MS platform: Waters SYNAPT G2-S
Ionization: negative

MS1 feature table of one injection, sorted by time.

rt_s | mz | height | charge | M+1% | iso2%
436 | 811.525 | 3.4e2 | - | - | -
437 | 545.314 | 1.0e3 | - | - | -
437 | 462.285 | 9.6e2 | - | - | -
437 | 729.346 | 7.6e2 | - | - | -
437 | 583.268 | 7.4e2 | - | - | -
437 | 508.273 | 3.7e2 | - | - | -
438 | 545.278 | 1.7e3 | - | - | -
438 | 838.224 | 1.5e3 | 1 | 33 | -
438 | 628.246 | 1.5e3 | - | - | -
438 | 556.247 | 1.1e3 | 1 | 41 | 49
438 | 582.243 | 1.1e3 | - | - | -
438 | 906.208 | 8.8e2 | - | - | -
438 | 610.303 | 7.7e2 | - | - | -
438 | 696.234 | 7.6e2 | - | - | -
438 | 764.216 | 6.9e2 | - | - | -
438 | 832.206 | 5.1e2 | - | - | -
438 | 297.613 | 3.7e2 | - | - | -
438 | 692.223 | 3.7e2 | - | - | -
438 | 900.194 | 3.4e2 | - | - | -
438 | 171.102 | 3.2e2 | - | - | -
438 | 421.261 | 2.8e2 | - | - | -
439 | 313.120 | 2.0e3 | - | - | -
439 | 215.129 | 1.6e3 | - | - | -
439 | 237.111 | 1.2e3 | - | - | -
439 | 375.184 | 9.7e2 | - | - | -
439 | 828.564 | 5.0e2 | - | - | -
439 | 810.523 | 4.7e2 | - | - | -
439 | 397.166 | 4.3e2 | - | - | -
441 | 309.081 | 2.3e3 | 1 | 23 | -
441 | 717.345 | 1.3e3 | 1 | 36 | -
441 | 510.288 | 1.0e3 | - | - | -
441 | 614.206 | 9.3e2 | 1 | 45 | -
441 | 611.285 | 7.8e2 | - | - | -
441 | 547.285 | 5.2e2 | - | - | -
441 | 385.174 | 3.5e2 | - | - | -
441 | 570.274 | 2.9e2 | - | - | -
442 | 367.211 | 1.0e3 | - | - | -
442 | 473.326 | 5.8e2 | - | - | -
442 | 308.098 | 4.0e2 | - | - | -
442 | 223.134 | 3.9e2 | - | - | -
442 | 552.299 | 3.2e2 | - | - | -
442 | 886.557 | 3.1e2 | - | - | -
442 | 239.091 | 3.0e2 | - | - | -
443 | 735.259 | 6.3e2 | 1 | 39 | -
443 | 478.316 | 5.6e2 | - | - | -
443 | 653.290 | 5.5e2 | - | - | -
443 | 279.124 | 3.1e2 | - | - | -
443 | 185.118 | 3.0e2 | - | - | -
443 | 838.558 | 2.9e2 | - | - | -
444 | 509.276 | 2.0e3 | - | - | -
444 | 647.341 | 1.1e3 | - | - | -
444 | 429.212 | 8.8e2 | - | - | -
444 | 555.289 | 7.1e2 | - | - | -
444 | 476.247 | 4.6e2 | 1 | 50 | -
444 | 248.083 | 4.3e2 | - | - | -
444 | 371.241 | 3.3e2 | - | - | -
444 | 89.025 | 3.3e2 | - | - | -
444 | 668.268 | 2.8e2 | - | - | -
445 | 487.305 | 1.8e3 | - | - | -
445 | 353.232 | 1.2e3 | - | - | -
445 | 503.336 | 8.5e2 | - | - | -
445 | 421.219 | 5.2e2 | - | - | -
445 | 477.279 | 3.7e2 | - | - | -
446 | 437.216 | 2.2e3 | 1 | 23 | -
446 | 667.273 | 1.2e3 | - | - | -
446 | 449.149 | 1.2e3 | - | - | -
446 | 288.618 | 1.1e3 | 2 | 25 | -
446 | 169.087 | 9.0e2 | - | - | -
446 | 195.102 | 8.2e2 | 1 | 21 | -
446 | 505.201 | 6.0e2 | - | - | -
446 | 492.275 | 4.4e2 | - | - | -
446 | 803.250 | 3.8e2 | - | - | -
446 | 669.274 | 3.3e2 | - | - | -
446 | 360.912 | 3.3e2 | - | - | -
447 | 384.935 | 1.3e3 | - | - | -
447 | 423.274 | 1.2e3 | - | - | -
447 | 417.188 | 1.2e3 | - | - | -
447 | 344.153 | 8.9e2 | - | - | -
447 | 661.322 | 6.5e2 | 1 | 54 | -
447 | 349.203 | 4.8e2 | - | - | -
447 | 611.245 | 3.7e2 | - | - | -
447 | 307.192 | 3.6e2 | - | - | -
447 | 347.185 | 3.2e2 | - | - | -
447 | 461.216 | 2.9e2 | - | - | -
448 | 331.248 | 1.9e3 | - | - | -
448 | 675.340 | 1.3e3 | 1 | 55 | -
448 | 353.113 | 8.9e2 | - | - | -
448 | 743.323 | 5.4e2 | - | - | -
448 | 78.959 | 5.3e2 | - | - | -
448 | 582.879 | 3.5e2 | - | - | -
448 | 837.538 | 3.1e2 | - | - | -
449 | 501.321 | 2.8e3 | - | - | -
449 | 335.101 | 1.6e3 | - | - | -
449 | 663.371 | 1.3e3 | 1 | 34 | -
449 | 729.345 | 1.1e3 | - | - | -
449 | 567.316 | 7.9e2 | - | - | -
449 | 731.355 | 4.0e2 | - | - | -
449 | 238.932 | 3.4e2 | - | - | -
449 | 398.868 | 3.2e2 | - | - | -
449 | 660.248 | 3.0e2 | - | - | -
450 | 397.259 | 1.4e3 | - | - | -
450 | 545.313 | 7.9e2 | - | - | -
450 | 525.251 | 7.2e2 | - | - | -
450 | 854.594 | 6.9e2 | - | - | -
450 | 269.130 | 6.5e2 | - | - | -
450 | 624.317 | 6.3e2 | - | - | -
450 | 807.499 | 5.5e2 | - | - | -
450 | 831.596 | 5.4e2 | - | - | -
450 | 567.256 | 3.7e2 | - | - | -
450 | 395.244 | 3.5e2 | - | - | -
450 | 540.333 | 3.3e2 | - | - | -
452 | 621.323 | 1.9e3 | - | - | -
452 | 485.288 | 9.5e2 | - | - | -
452 | 689.310 | 5.9e2 | - | - | -
452 | 500.309 | 2.9e2 | - | - | -
452 | 102.957 | 2.9e2 | - | - | -
453 | 464.181 | 9.0e2 | - | - | -
453 | 393.227 | 6.6e2 | - | - | -
453 | 887.547 | 4.4e2 | - | - | -
453 | 546.248 | 4.3e2 | - | - | -
453 | 459.165 | 4.0e2 | - | - | -
454 | 752.196 | 1.1e3 | 1 | 28 | -
454 | 293.085 | 4.3e2 | - | - | -
455 | 594.239 | 2.9e3 | 1 | 26 | 8
455 | 515.302 | 1.7e3 | - | - | -
455 | 636.317 | 9.5e2 | - | - | -
455 | 820.184 | 7.4e2 | 1 | 50 | -
455 | 743.538 | 4.3e2 | - | - | -
455 | 281.138 | 3.1e2 | - | - | -
455 | 544.267 | 2.9e2 | - | - | -
456 | 684.208 | 1.9e3 | 1 | 33 | 29
456 | 267.114 | 1.4e3 | - | - | -
456 | 637.295 | 1.1e3 | - | - | -
456 | 497.276 | 1.0e3 | - | - | -
456 | 465.207 | 9.4e2 | - | - | -
456 | 494.293 | 9.3e2 | - | - | -
456 | 705.282 | 7.7e2 | - | - | -
456 | 888.171 | 3.3e2 | - | - | -
457 | 555.293 | 1.5e3 | - | - | -
457 | 586.300 | 1.0e3 | - | - | -
457 | 812.540 | 9.1e2 | - | - | -
457 | 341.003 | 7.6e2 | - | - | -
457 | 499.261 | 3.4e2 | - | - | -
457 | 876.495 | 3.0e2 | - | - | -
458 | 449.148 | 2.1e3 | - | - | -
458 | 489.208 | 1.4e3 | - | - | -
458 | 622.301 | 3.6e2 | - | - | -
459 | 515.120 | 2.9e3 | - | - | -
459 | 582.265 | 4.0e2 | - | - | -
459 | 832.502 | 3.2e2 | - | - | -
459 | 504.306 | 3.2e2 | - | - | -
459 | 523.264 | 3.1e2 | - | - | -
459 | 839.559 | 2.9e2 | - | - | -
460 | 443.169 | 2.3e3 | - | - | -
460 | 471.240 | 1.8e3 | - | - | -
460 | 837.545 | 1.1e3 | - | - | -
460 | 583.284 | 9.6e2 | - | - | -
460 | 517.314 | 8.4e2 | - | - | -
460 | 524.301 | 8.4e2 | - | - | -
460 | 169.087 | 5.5e2 | - | - | -
460 | 533.225 | 4.4e2 | - | - | -
460 | 605.268 | 3.6e2 | - | - | -
460 | 511.270 | 3.4e2 | - | - | -
460 | 370.230 | 3.2e2 | - | - | -
461 | 471.310 | 1.6e3 | - | - | -
461 | 527.267 | 1.2e3 | 1 | 33 | -
461 | 480.277 | 1.0e3 | - | - | -
461 | 503.338 | 8.0e2 | - | - | -
461 | 783.317 | 7.6e2 | - | - | -
461 | 835.528 | 7.5e2 | - | - | -
461 | 163.033 | 3.3e2 | - | - | -
463 | 681.290 | 2.1e3 | - | - | -
463 | 749.276 | 9.4e2 | - | - | -
463 | 593.268 | 4.0e2 | - | - | -
463 | 540.329 | 3.9e2 | - | - | -
463 | 582.279 | 2.9e2 | - | - | -
464 | 401.195 | 2.4e3 | - | - | -
464 | 355.188 | 2.3e3 | - | - | -
464 | 269.139 | 2.2e3 | - | - | -
464 | 189.128 | 1.4e3 | - | - | -
464 | 555.180 | 1.3e3 | - | - | -
464 | 337.177 | 1.3e3 | - | - | -
464 | 662.360 | 9.4e2 | 1 | 25 | -
464 | 499.267 | 8.9e2 | - | - | -
464 | 729.345 | 8.2e2 | - | - | -
464 | 423.179 | 6.7e2 | - | - | -
464 | 402.230 | 5.9e2 | - | - | -
464 | 431.227 | 4.9e2 | - | - | -
464 | 275.167 | 4.5e2 | - | - | -
464 | 815.203 | 4.2e2 | - | - | -
465 | 838.557 | 1.2e3 | - | - | -
465 | 229.145 | 1.0e3 | - | - | -
465 | 427.210 | 9.9e2 | - | - | -
465 | 713.315 | 8.1e2 | - | - | -
465 | 747.219 | 7.8e2 | - | - | -
465 | 503.266 | 7.1e2 | - | - | -
465 | 455.289 | 5.5e2 | - | - | -
465 | 680.231 | 4.9e2 | - | - | -
465 | 774.539 | 4.2e2 | - | - | -
465 | 647.295 | 3.6e2 | - | - | -
465 | 809.512 | 3.5e2 | - | - | -
465 | 855.502 | 3.2e2 | - | - | -
466 | 369.228 | 1.7e3 | - | - | -
466 | 513.280 | 4.1e2 | - | - | -
466 | 788.534 | 3.8e2 | - | - | -
466 | 421.168 | 3.2e2 | - | - | -
466 | 838.539 | 3.1e2 | - | - | -
466 | 812.530 | 2.9e2 | - | - | -
467 | 421.220 | 2.4e3 | - | - | -
467 | 353.232 | 1.5e3 | - | - | -
467 | 647.378 | 1.1e3 | - | - | -
467 | 235.134 | 9.0e2 | - | - | -
467 | 399.185 | 8.0e2 | - | - | -
467 | 551.261 | 7.5e2 | - | - | -
467 | 661.320 | 7.0e2 | - | - | -
467 | 172.958 | 3.7e2 | - | - | -
467 | 423.184 | 3.6e2 | - | - | -
467 | 832.586 | 3.6e2 | - | - | -
467 | 514.893 | 2.9e2 | - | - | -
468 | 661.357 | 2.9e3 | - | - | -
468 | 283.110 | 1.6e3 | - | - | -
468 | 704.239 | 4.5e2 | - | - | -
468 | 288.618 | 4.4e2 | - | - | -
468 | 895.546 | 3.5e2 | - | - | -
469 | 485.289 | 1.6e3 | 1 | 46 | -
469 | 478.317 | 1.2e3 | - | - | -
469 | 529.284 | 9.3e2 | - | - | -
469 | 553.276 | 6.3e2 | - | - | -
469 | 407.154 | 5.3e2 | - | - | -
469 | 767.526 | 4.5e2 | - | - | -
469 | 509.253 | 3.5e2 | - | - | -
470 | 862.557 | 4.9e2 | - | - | -
470 | 808.518 | 3.7e2 | - | - | -
470 | 882.517 | 3.4e2 | - | - | -
470 | 816.654 | 3.4e2 | - | - | -
470 | 571.285 | 3.1e2 | - | - | -
470 | 516.285 | 3.0e2 | - | - | -
471 | 353.233 | 1.9e3 | - | - | -
471 | 605.224 | 1.7e3 | - | - | -
471 | 312.125 | 1.6e3 | 1 | 23 | -
471 | 727.327 | 1.6e3 | - | - | -
471 | 513.287 | 1.4e3 | - | - | -
471 | 972.509 | 1.1e3 | - | - | -
471 | 811.533 | 9.0e2 | - | - | -
471 | 524.229 | 6.4e2 | - | - | -
471 | 525.240 | 4.2e2 | - | - | -
471 | 750.536 | 3.2e2 | - | - | -
472 | 419.204 | 2.4e3 | - | - | -
472 | 467.237 | 2.4e3 | - | - | -
472 | 747.217 | 1.8e3 | - | - | -
472 | 233.118 | 1.7e3 | - | - | -
472 | 782.489 | 1.6e3 | 1 | 75 | -
472 | 333.207 | 1.5e3 | - | - | -
472 | 267.114 | 9.7e2 | - | - | -
472 | 788.541 | 6.8e2 | - | - | -
472 | 393.229 | 6.6e2 | - | - | -
472 | 902.506 | 2.8e2 | - | - | -
474 | 397.221 | 8.6e2 | - | - | -
474 | 490.263 | 7.0e2 | - | - | -
474 | 631.311 | 6.5e2 | - | - | -
474 | 649.354 | 5.9e2 | - | - | -
474 | 410.233 | 4.6e2 | - | - | -
474 | 450.261 | 4.0e2 | - | - | -
475 | 571.266 | 1.4e3 | - | - | -
475 | 596.294 | 3.8e2 | - | - | -
475 | 199.134 | 3.5e2 | - | - | -
475 | 435.207 | 3.5e2 | - | - | -
475 | 552.304 | 3.3e2 | - | - | -
475 | 913.570 | 2.9e2 | - | - | -
476 | 482.293 | 1.8e3 | - | - | -
476 | 471.309 | 1.2e3 | - | - | -
476 | 327.217 | 6.8e2 | - | - | -
476 | 331.191 | 5.5e2 | - | - | -
476 | 591.316 | 5.2e2 | - | - | -
476 | 480.307 | 4.5e2 | - | - | -
477 | 248.960 | 2.5e3 | - | - | -
477 | 316.947 | 1.6e3 | - | - | -
477 | 647.338 | 1.5e3 | 1 | 36 | -
477 | 810.551 | 3.3e2 | - | - | -
477 | 882.528 | 3.0e2 | - | - | -
477 | 776.602 | 3.0e2 | - | - | -
477 | 495.277 | 3.0e2 | - | - | -
478 | 538.320 | 2.1e3 | 1 | 30 | -
478 | 772.225 | 3.5e2 | - | - | -
478 | 536.303 | 3.5e2 | - | - | -
478 | 962.539 | 3.2e2 | - | - | -
478 | 192.584 | 2.9e2 | - | - | -
479 | 569.308 | 1.4e3 | - | - | -
479 | 185.075 | 1.3e3 | - | - | -
479 | 297.617 | 8.2e2 | - | - | -
479 | 544.266 | 5.7e2 | - | - | -
479 | 860.528 | 4.6e2 | - | - | -
479 | 503.335 | 4.4e2 | - | - | -
479 | 620.291 | 4.4e2 | - | - | -
479 | 426.231 | 4.1e2 | - | - | -
479 | 395.205 | 3.0e2 | - | - | -
479 | 481.260 | 3.0e2 | - | - | -
479 | 453.227 | 2.9e2 | - | - | -
480 | 609.226 | 2.7e3 | - | - | -
480 | 677.212 | 1.5e3 | - | - | -
480 | 833.515 | 1.0e3 | - | - | -
480 | 361.166 | 8.7e2 | - | - | -
480 | 527.295 | 6.6e2 | - | - | -
480 | 745.563 | 4.5e2 | - | - | -
480 | 285.116 | 4.5e2 | - | - | -
480 | 153.092 | 3.2e2 | - | - | -
480 | 304.914 | 3.2e2 | - | - | -
481 | 623.343 | 9.3e2 | 1 | 24 | -
481 | 337.118 | 8.9e2 | - | - | -
481 | 567.292 | 7.3e2 | - | - | -
481 | 594.278 | 6.5e2 | - | - | -
481 | 788.526 | 6.0e2 | - | - | -
481 | 795.571 | 5.2e2 | - | - | -
481 | 157.012 | 3.4e2 | - | - | -
482 | 492.278 | 2.7e3 | 1 | 34 | -
482 | 540.334 | 1.7e3 | - | - | -
482 | 499.305 | 1.6e3 | 1 | 36 | -
482 | 494.293 | 1.0e3 | - | - | -
482 | 436.251 | 4.4e2 | - | - | -
482 | 775.546 | 4.2e2 | - | - | -
482 | 209.079 | 3.7e2 | - | - | -
482 | 614.270 | 3.5e2 | - | - | -
483 | 353.233 | 2.3e3 | 1 | 27 | -
483 | 473.326 | 8.6e2 | - | - | -
483 | 637.256 | 3.5e2 | - | - | -
483 | 665.299 | 3.0e2 | - | - | -
485 | 651.277 | 1.2e3 | - | - | -
485 | 441.225 | 1.1e3 | - | - | -
485 | 563.380 | 5.3e2 | - | - | -
485 | 163.034 | 3.7e2 | - | - | -
485 | 568.359 | 3.3e2 | - | - | -
485 | 633.321 | 3.3e2 | - | - | -
486 | 487.306 | 1.4e3 | - | - | -
486 | 898.577 | 7.7e2 | - | - | -
486 | 660.252 | 6.1e2 | - | - | -
486 | 716.515 | 5.8e2 | - | - | -
486 | 809.511 | 4.2e2 | - | - | -
486 | 938.534 | 4.2e2 | - | - | -
486 | 719.465 | 3.1e2 | - | - | -
487 | 333.207 | 2.4e3 | 1 | 21 | -
487 | 351.217 | 1.1e3 | - | - | -
487 | 419.204 | 9.1e2 | - | - | -
487 | 962.527 | 4.3e2 | - | - | -
487 | 816.529 | 3.6e2 | - | - | -
487 | 565.332 | 3.4e2 | - | - | -
488 | 631.312 | 8.7e2 | - | - | -
488 | 647.296 | 5.4e2 | - | - | -
488 | 764.527 | 5.3e2 | - | - | -
488 | 509.256 | 4.5e2 | - | - | -
488 | 940.546 | 4.1e2 | - | - | -
488 | 608.423 | 4.1e2 | - | - | -
488 | 530.316 | 3.7e2 | - | - | -
488 | 520.265 | 3.4e2 | - | - | -
488 | 966.563 | 3.2e2 | - | - | -
488 | 1006.520 | 2.8e2 | - | - | -
489 | 795.577 | 5.8e2 | - | - | -
489 | 651.411 | 5.3e2 | - | - | -
489 | 355.248 | 4.3e2 | - | - | -
489 | 889.567 | 3.9e2 | - | - | -
489 | 464.295 | 3.6e2 | - | - | -
489 | 506.323 | 3.4e2 | - | - | -
489 | 545.293 | 3.4e2 | - | - | -
490 | 149.061 | 1.4e3 | - | - | -
490 | 263.132 | 8.0e2 | - | - | -
490 | 469.296 | 7.8e2 | - | - | -
490 | 923.576 | 4.4e2 | - | - | -
490 | 329.151 | 3.9e2 | - | - | -
490 | 307.194 | 3.6e2 | - | - | -
490 | 953.533 | 3.0e2 | - | - | -
491 | 811.534 | 2.5e3 | - | - | -
491 | 677.214 | 2.0e3 | - | - | -
491 | 833.515 | 1.7e3 | - | - | -
491 | 535.221 | 1.5e3 | - | - | -
491 | 377.232 | 1.1e3 | - | - | -
491 | 902.506 | 7.8e2 | - | - | -
491 | 603.209 | 6.9e2 | - | - | -
491 | 316.632 | 5.1e2 | - | - | -
491 | 377.198 | 3.8e2 | - | - | -
491 | 962.537 | 3.5e2 | - | - | -
491 | 618.298 | 3.3e2 | - | - | -
491 | 661.359 | 3.2e2 | - | - | -
491 | 511.270 | 3.0e2 | - | - | -
491 | 534.292 | 3.0e2 | - | - | -
492 | 395.309 | 1.8e3 | - | - | -
492 | 517.315 | 1.2e3 | - | - | -
492 | 502.295 | 7.3e2 | - | - | -
492 | 782.504 | 6.8e2 | - | - | -
492 | 79.957 | 3.8e2 | - | - | -
492 | 718.537 | 3.0e2 | - | - | -
492 | 715.574 | 2.9e2 | - | - | -
493 | 894.545 | 1.6e3 | - | - | -
493 | 856.598 | 1.3e3 | - | - | -
493 | 872.560 | 6.5e2 | 1 | 66 | -
493 | 633.355 | 3.7e2 | - | - | -
494 | 471.311 | 1.8e3 | - | - | -
494 | 542.966 | 1.2e3 | - | - | -
494 | 291.162 | 5.0e2 | - | - | -
494 | 896.555 | 4.9e2 | - | - | -
494 | 274.884 | 3.9e2 | - | - | -
494 | 772.575 | 3.4e2 | - | - | -
